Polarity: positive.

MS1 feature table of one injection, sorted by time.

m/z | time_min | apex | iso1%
659.366 | 10.43 | 2.7e1 | -
171.992 | 10.43 | 1.3e1 | -
117.935 | 10.43 | 4.1e0 | -
652.256 | 10.43 | 2.0e0 | -
110.020 | 10.43 | 3.3e1 | -
143.958 | 10.43 | 1.2e1 | -
701.353 | 10.44 | 1.6e1 | -
130.006 | 10.44 | 8.1e0 | -
575.268 | 10.44 | 4.1e0 | -
114.019 | 10.44 | 3.0e0 | -
731.285 | 10.45 | 3.4e1 | 47
700.371 | 10.46 | 2.5e1 | -
367.153 | 10.47 | 2.9e1 | -
366.150 | 10.47 | 1.8e1 | -
102.031 | 10.47 | 6.9e0 | -
622.291 | 10.47 | 2.0e0 | -
111.986 | 10.48 | 1.5e1 | -
253.904 | 10.48 | 2.0e0 | -
101.509 | 10.49 | 8.1e0 | -
354.279 | 10.49 | 3.9e1 | -
309.207 | 10.49 | 8.1e0 | -
577.284 | 10.49 | 7.1e0 | -
144.986 | 10.50 | 9.1e0 | -
497.316 | 10.51 | 2.9e1 | -
147.971 | 10.51 | 6.1e0 | -
659.382 | 10.52 | 1.7e1 | -
677.373 | 10.52 | 1.0e1 | -
169.981 | 10.52 | 9.1e0 | -
108.961 | 10.52 | 2.0e0 | -
143.963 | 10.53 | 1.5e1 | -
241.894 | 10.53 | 1.4e1 | -
149.012 | 10.53 | 4.5e0 | -
128.956 | 10.54 | 3.5e1 | -
335.267 | 10.54 | 2.5e1 | -
217.109 | 10.54 | 3.0e0 | -
139.992 | 10.54 | 3.5e1 | -
102.015 | 10.54 | 6.1e0 | -
358.818 | 10.55 | 3.0e0 | -
115.969 | 10.56 | 1.5e1 | -
101.509 | 10.57 | 4.1e0 | -
